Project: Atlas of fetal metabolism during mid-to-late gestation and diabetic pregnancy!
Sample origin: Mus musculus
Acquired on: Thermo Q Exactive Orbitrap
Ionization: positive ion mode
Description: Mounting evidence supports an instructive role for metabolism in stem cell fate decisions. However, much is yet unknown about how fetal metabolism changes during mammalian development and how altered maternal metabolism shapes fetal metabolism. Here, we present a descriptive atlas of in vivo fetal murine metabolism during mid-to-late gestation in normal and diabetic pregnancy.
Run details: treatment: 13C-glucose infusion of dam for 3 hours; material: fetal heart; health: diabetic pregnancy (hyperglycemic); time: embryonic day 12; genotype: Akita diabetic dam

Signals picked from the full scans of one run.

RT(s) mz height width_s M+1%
1359 157.028 1.4e4 174 -
1359 304.936 1.3e4 147 -
1359 261.945 9.9e3 154 -
1359 159.101 6.6e3 212 -
1359 277.087 5.0e3 37 -
1362 275.090 2.9e4 160 -
1362 356.005 2.4e4 160 -
1362 226.936 2.3e4 171 -
1362 340.028 1.2e4 157 -
1362 314.049 8.6e3 153 -
1362 380.020 8.1e3 150 -
1365 212.128 8.6e4 71 -
1365 212.176 5.8e4 27 -
1365 212.103 5.8e4 191 -
1365 212.136 3.9e4 30 -
1365 212.081 3.1e4 57 -
1365 173.128 1.5e4 229 -
1365 162.076 9.5e3 226 -
1369 304.248 5.1e4 27 -
1369 370.233 2.9e4 27 -
1369 296.051 2.8e4 54 -
1369 438.378 2.5e4 20 -
1369 394.352 2.5e4 20 -
1369 217.179 2.4e4 246 -
1369 482.404 1.9e4 20 -
1369 350.326 1.8e4 20 -
1369 296.925 1.8e4 174 -
1369 223.063 1.7e4 17 -
1369 162.112 1.6e4 27 -
1369 299.258 1.5e4 27 -
1369 328.201 1.5e4 20 -
1369 452.394 1.4e4 13 -
1369 243.137 1.4e4 34 -
1369 283.263 1.4e4 13 -
1369 526.430 1.3e4 17 -
1369 354.035 1.3e4 181 -
1369 274.993 1.3e4 174 -
1369 188.164 9.4e3 27 -
1369 274.943 9.3e3 157 -
1372 149.023 1.8e5 24 8
